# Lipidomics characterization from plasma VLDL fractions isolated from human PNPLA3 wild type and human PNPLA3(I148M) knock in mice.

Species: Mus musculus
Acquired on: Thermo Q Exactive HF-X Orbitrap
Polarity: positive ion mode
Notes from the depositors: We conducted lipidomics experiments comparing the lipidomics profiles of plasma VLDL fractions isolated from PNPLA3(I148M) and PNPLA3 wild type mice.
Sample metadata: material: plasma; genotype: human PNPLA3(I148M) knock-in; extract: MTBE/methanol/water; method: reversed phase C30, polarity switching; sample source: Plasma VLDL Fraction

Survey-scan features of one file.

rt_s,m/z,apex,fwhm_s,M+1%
1198,255.075,2.7e5,158,-
1198,337.234,2.2e5,77,-
1198,392.288,1.5e5,24,-
1198,638.628,1.5e5,16,-
1198,229.105,1.3e5,35,-
1198,302.234,1.2e5,10,-
1199,965.792,3.7e5,5,54
1199,945.832,2.0e5,3,-
1199,294.228,1.5e5,7,-
1199,277.202,1.4e5,70,-
1199,217.120,1.4e5,6,-
1200,877.784,3.9e5,4,63
1200,283.224,3.2e5,196,-
1200,249.156,2.5e5,121,-
1200,590.607,2.2e5,82,-
1200,897.765,2.0e5,11,-
1200,965.701,2.0e5,3,-
1200,209.165,1.7e5,34,-
1200,662.665,1.5e5,12,-
1200,766.718,1.5e5,20,-
1200,875.756,1.5e5,25,-
1200,278.160,1.4e5,44,-
1200,301.126,1.4e5,22,-
1200,419.315,1.4e5,22,-
1200,245.161,1.3e5,8,-
1200,243.182,1.3e5,6,-
1201,227.187,2.4e5,466,-
1201,388.254,2.3e5,119,-
1201,882.740,1.9e5,3,-
1201,307.188,1.4e5,6,-
1202,226.130,2.2e5,282,-
1202,373.183,1.6e5,13,-
1202,341.112,1.5e5,12,-
1202,293.209,1.4e5,21,-
1203,248.187,1.7e5,106,-
1203,545.541,1.5e5,12,-
1203,414.270,1.5e5,30,-
1204,406.329,4.4e5,126,-
1204,226.099,2.7e5,97,-
1204,280.176,2.1e5,237,-
1204,323.183,1.8e5,131,-
1204,496.385,1.6e5,63,-
1204,257.172,1.6e5,12,-
1204,746.563,1.4e5,7,-
1204,740.702,1.2e5,6,-
1204,735.638,1.2e5,5,-
1204,409.198,2.1e5,143,-
1204,406.293,1.5e5,40,-
1204,261.196,1.3e5,24,-
1204,265.004,1.3e5,13,-
1205,295.188,2.5e5,177,-
1205,257.136,1.8e5,419,-
1205,477.479,1.7e5,15,-
1205,291.254,1.6e5,28,-
1205,251.125,1.6e5,19,-
1205,258.156,1.6e5,12,-
1206,873.695,4.9e5,7,69
1206,283.213,2.1e5,86,-
1206,542.427,1.9e5,39,-
1206,689.643,1.9e5,92,-
1206,814.715,1.8e5,49,-
1206,313.162,1.8e5,257,-
1206,221.101,1.8e5,164,-
1206,283.070,1.4e5,6,-
1207,923.712,2.7e5,5,87
1207,420.332,1.5e5,17,-
1208,345.189,2.4e5,135,-
1208,437.194,2.2e5,131,-
1208,323.219,1.7e5,16,-
1208,266.148,1.7e5,82,-
1208,286.238,1.6e5,101,-
1208,210.085,1.6e5,9,-
1208,201.123,1.5e5,7,-
1209,973.726,4.0e5,5,65
1209,309.131,1.8e5,44,-
1209,360.181,1.6e5,14,-
1209,331.209,1.4e5,6,-
1209,293.197,1.4e5,17,-
1210,295.213,1.8e5,11,-
1210,278.269,1.4e5,16,-
1211,381.150,2.2e5,154,-
1211,928.732,2.0e5,4,-
1211,220.106,1.8e5,7,-
1211,466.376,1.5e5,6,-
1211,856.740,1.5e5,5,-
1211,240.153,1.4e5,8,-
1211,444.324,1.4e5,16,-
1212,823.680,3.7e5,11,56
1212,877.785,3.2e5,4,-
1212,313.117,2.5e5,116,-
1212,761.672,2.3e5,64,-
1212,255.218,2.0e5,354,-
1212,452.358,2.0e5,44,-
1212,297.203,1.4e5,4,-
1212,993.814,1.9e5,3,-
1212,335.978,1.4e5,7,-
1213,932.771,2.4e5,5,-
1213,222.172,1.5e5,3,-
1214,619.597,4.6e5,114,44
1214,261.242,1.8e5,6,-
1214,667.662,1.4e5,6,-
1215,320.256,2.0e5,25,-
1215,882.752,1.8e5,10,-
1215,212.176,1.4e5,14,-
1215,222.135,1.4e5,9,-
1216,219.086,2.0e5,194,-
1216,365.192,2.0e5,28,-
1216,333.240,1.6e5,13,-
1216,252.145,1.5e5,16,-
1216,430.364,1.5e5,9,-
1216,230.248,1.4e5,12,-
1216,562.576,1.4e5,6,-
1217,241.166,4.4e5,398,-
1217,295.249,2.2e5,148,-
1217,248.124,2.1e5,227,-
1217,263.149,1.7e5,62,-
1218,891.685,4.0e5,5,55
1218,915.777,3.9e5,16,53
1218,421.352,2.1e5,215,-
1218,339.214,1.9e5,5,-
1218,229.105,1.8e5,8,-
1218,255.145,1.7e5,237,-
1218,453.398,1.7e5,38,-
1218,644.495,1.7e5,25,-
1218,381.341,1.6e5,9,-
1218,662.665,1.6e5,11,-
1218,263.187,1.5e5,9,-
1219,880.719,3.4e5,6,85
1219,996.802,2.5e5,9,100
1219,279.182,2.2e5,176,-
1219,307.249,2.0e5,148,-
1219,311.183,2.0e5,35,-
1219,549.537,1.9e5,32,-
1219,976.745,1.8e5,5,-
1219,331.209,1.6e5,9,-
1219,235.155,2.4e5,453,-
1219,270.143,2.2e5,36,-
1219,628.500,2.0e5,7,-
1219,637.625,1.9e5,13,-
1219,209.165,1.5e5,6,-
1219,937.799,1.4e5,6,-
1220,343.224,2.3e5,82,-
1220,293.172,1.7e5,26,-
1220,243.182,1.5e5,9,-
1221,308.243,1.7e5,17,-
1221,279.144,1.7e5,11,-
1222,224.194,1.6e5,8,-
1222,686.657,1.5e5,16,-
1222,272.186,1.3e5,9,-
1223,917.700,4.4e5,9,46
1223,882.756,4.0e5,7,61
1223,432.281,2.0e5,290,-
1223,483.272,1.6e5,11,-
1224,559.557,2.3e5,61,-
1224,510.404,1.9e5,100,-
1225,293.270,2.1e5,145,-
1225,725.688,2.0e5,38,-
1225,766.720,1.8e5,18,-
1225,673.698,1.7e5,11,-
1225,311.144,1.7e5,16,-
1226,212.176,1.6e5,7,-
1226,257.136,1.5e5,4,-
1226,667.663,1.4e5,12,-
1227,282.118,2.0e5,125,-
1227,248.187,1.8e5,6,-
1227,323.183,1.7e5,6,-
1227,340.332,1.6e5,5,-
1227,430.364,1.5e5,5,-
1227,281.234,1.5e5,7,-
1227,806.724,2.6e5,12,-
1227,243.156,2.3e5,532,-
1227,227.212,2.1e5,89,-
1228,589.604,4.4e5,107,-
1228,967.717,3.0e5,4,-
1228,269.172,2.5e5,458,-
1228,269.161,2.3e5,135,-
1228,791.691,2.0e5,62,-
1229,976.800,3.5e5,4,-
1229,453.326,2.5e5,18,-
1229,891.685,2.3e5,5,-
1229,1071.939,2.3e5,16,-
1229,291.254,2.2e5,5,-
1229,236.691,2.0e5,3,-
1229,313.198,1.8e5,17,-
1229,240.153,1.6e5,8,-
1229,213.171,1.6e5,62,-
1229,618.639,1.6e5,20,-
1229,240.108,1.6e5,20,-
1229,286.238,1.4e5,10,-
1229,241.070,1.3e5,7,-
1230,987.815,4.1e5,4,85
1230,230.195,3.1e5,6,-
1230,230.438,2.7e5,5,-
1230,909.774,2.7e5,11,-
1230,266.197,2.6e5,20,-
1230,325.198,2.1e5,224,-
1230,931.918,2.0e5,5,-
1231,963.814,3.6e5,6,76
1231,272.155,3.2e5,172,-
1231,354.337,2.4e5,123,-
1231,224.920,2.4e5,11,-
1231,230.446,2.2e5,3,-
1231,255.145,2.0e5,15,-
1231,240.145,1.9e5,18,-
1231,335.219,1.5e5,9,-
1231,207.149,1.4e5,8,-
1231,354.285,1.4e5,8,-
1232,973.867,3.7e5,10,-
1232,970.786,1.9e5,4,-
1232,430.364,1.8e5,18,-
1233,272.970,2.2e5,30,-
1233,215.176,1.7e5,30,-
1233,759.674,3.1e5,78,-
1233,743.677,1.8e5,11,-
1233,341.112,1.7e5,5,-
1233,662.664,1.6e5,5,-
1233,373.183,1.6e5,8,-
1233,365.192,1.6e5,12,-
1233,229.105,1.5e5,6,-
1233,323.219,1.4e5,3,-
1234,863.711,3.9e5,5,42
1234,293.209,1.6e5,9,-
1234,679.635,1.6e5,10,-
1235,726.612,2.1e5,141,-
1235,477.478,2.0e5,27,-
1235,313.162,1.7e5,17,-
1236,990.866,1.7e5,5,-
1236,283.187,1.7e5,129,-
1236,248.187,1.5e5,11,-
1237,388.254,2.2e5,16,-
1237,659.605,2.0e5,20,-
1237,240.171,1.9e5,188,-
1237,249.155,1.8e5,11,-
1237,226.130,1.8e5,12,-
1237,293.172,1.4e5,7,-
1238,457.278,1.9e5,10,-
1238,356.285,1.8e5,9,-
1238,265.133,1.7e5,13,-
1238,483.272,1.5e5,8,-
1238,301.126,1.5e5,12,-
1239,549.537,1.9e5,11,-
1240,917.701,3.9e5,6,80
1240,517.257,3.7e5,127,-
1240,943.717,2.1e5,7,-
1240,244.141,2.0e5,32,-
1240,667.662,1.7e5,5,-
1240,214.180,1.6e5,8,-
1240,252.181,1.4e5,12,-
1240,313.117,2.2e5,18,-
1240,954.760,2.0e5,4,-
1240,673.697,2.0e5,11,-
1240,705.591,1.9e5,10,-
1240,327.008,1.4e5,15,-
1241,392.314,3.8e5,179,-
1241,224.188,2.9e5,6,-
1241,224.195,2.4e5,5,-
1241,964.814,2.4e5,4,-
1241,265.202,2.3e5,177,-
1241,311.256,2.1e5,12,-
1241,408.332,1.9e5,15,-
1241,329.157,1.7e5,32,-
1241,224.439,1.7e5,4,-
1241,329.245,1.6e5,6,-
1241,340.332,1.6e5,9,-
1241,703.690,1.3e5,4,-
1242,882.756,4.4e5,7,-
1242,665.600,2.6e5,80,-
1242,261.242,2.0e5,9,-
1242,814.715,1.9e5,14,-
1242,210.179,1.8e5,22,-
1242,425.287,1.6e5,10,-
1243,883.759,4.3e5,4,-
1243,339.052,3.9e5,292,-
1243,319.284,2.5e5,255,-
1243,231.135,2.3e5,144,-
1243,212.176,2.2e5,9,-
1243,453.398,2.0e5,11,-
1243,768.708,2.0e5,3,-
1244,313.162,2.3e5,6,-
1244,327.178,2.2e5,22,-
1244,291.254,1.7e5,6,-
1245,889.799,3.2e5,5,-
1245,996.803,2.6e5,4,-
1245,297.167,2.1e5,48,-
1245,246.120,2.0e5,73,-
1245,381.341,1.5e5,8,-
1246,211.684,3.2e5,6,-
1246,231.145,3.2e5,58,-
1246,213.087,3.0e5,140,-
1246,892.781,3.0e5,3,-
1246,455.378,2.7e5,34,-
1246,573.489,2.4e5,4,-
1246,211.690,2.4e5,3,-
1246,309.203,2.1e5,4,-
1247,867.685,4.9e5,5,50
1247,232.155,2.6e5,117,-
1247,549.485,2.5e5,7,-
1247,210.160,2.3e5,79,-
1247,542.427,2.2e5,25,-
1247,211.935,2.2e5,4,-
1247,254.161,1.7e5,5,-
1248,891.777,3.2e5,12,-
1248,384.347,2.3e5,159,-
1249,601.519,4.9e5,8,-
1249,224.949,4.4e5,6,-
1249,269.197,3.3e5,78,-
1249,290.234,3.3e5,43,-
1249,341.193,2.9e5,6,-
1249,338.217,2.8e5,29,-
1249,785.689,2.8e5,45,-
1249,719.650,2.7e5,18,-
1249,323.145,2.6e5,130,-
1249,213.171,2.4e5,6,-
1249,307.249,2.1e5,40,-
1249,278.269,2.1e5,5,-
1249,217.120,1.7e5,13,-
1250,954.814,4.8e5,5,63
1250,920.720,4.7e5,5,51
1250,913.798,4.3e5,12,-
1250,766.719,3.7e5,20,-
1250,331.113,3.6e5,88,-
1250,339.139,3.5e5,157,-
1250,700.607,3.5e5,75,-
1250,364.342,3.3e5,46,-
1250,260.135,3.3e5,87,-
1250,745.755,3.2e5,11,-
1250,237.133,3.1e5,138,-
1250,363.310,3.0e5,179,-
1250,686.657,3.0e5,18,-
1250,214.130,3.0e5,47,-
1250,325.162,2.8e5,398,-
1250,265.166,2.7e5,155,-
1250,207.149,2.5e5,26,-
1250,311.183,2.2e5,19,-
1250,271.177,2.1e5,25,-
1250,419.315,1.8e5,8,-
1251,991.769,4.7e5,9,82
1251,261.131,4.3e5,37,-
1251,993.781,4.0e5,7,-
1251,746.661,3.7e5,45,-
1251,227.100,3.4e5,39,-
1251,393.333,3.4e5,22,-
1251,752.521,3.1e5,65,-
1251,957.825,3.0e5,4,79
1251,248.135,2.8e5,58,-
1251,477.478,2.3e5,11,-
1251,351.330,2.2e5,115,-
1251,222.171,2.2e5,6,-
1251,1071.941,2.1e5,24,-
1251,212.159,2.1e5,19,-
1251,638.627,2.0e5,22,-
1252,661.661,4.4e5,26,-
1252,213.098,4.2e5,96,-
1252,280.097,4.0e5,52,-
1252,855.745,3.6e5,4,-
1252,243.145,3.5e5,121,-
1252,229.166,2.9e5,104,-
1252,313.996,2.6e5,20,-
1252,343.224,2.6e5,19,-
1252,215.176,2.2e5,19,-
1252,321.264,2.1e5,10,-
1253,858.755,4.6e5,5,-
1253,689.692,4.3e5,29,-
1253,226.951,3.2e5,16,-
1253,254.125,3.0e5,160,-
1253,268.102,2.5e5,94,-
1253,244.141,2.0e5,17,-
1254,219.145,2.7e5,15,-
1254,584.474,2.3e5,6,-
1254,205.075,2.3e5,178,-
1254,291.254,1.9e5,13,-
1255,376.319,4.7e5,19,-
1255,438.228,2.4e5,16,-
1255,240.171,2.4e5,16,-
1255,679.635,2.3e5,27,-
1255,281.172,1.6e5,8,-
1256,230.691,4.7e5,5,-
1256,362.151,4.6e5,25,-
1256,705.586,3.9e5,12,-
1256,230.942,3.0e5,4,-
1256,230.699,2.9e5,5,-
1256,345.188,2.1e5,12,-
1256,283.213,2.0e5,13,-
1256,469.393,2.0e5,6,-
1256,230.949,1.9e5,4,-
1256,248.187,1.8e5,10,-
1256,313.117,1.8e5,12,-
1256,791.690,1.8e5,6,-
1256,668.618,1.8e5,7,-
1257,374.303,4.3e5,130,-
1257,406.329,3.7e5,21,-
1257,341.193,2.2e5,7,-
1257,339.178,2.0e5,12,-
1257,392.288,1.4e5,5,-
1258,517.257,3.8e5,16,-
1258,283.224,2.9e5,14,-
1258,571.461,2.0e5,14,-
1259,353.155,2.7e5,19,-
1259,257.161,2.3e5,56,-
1259,637.625,1.9e5,10,-
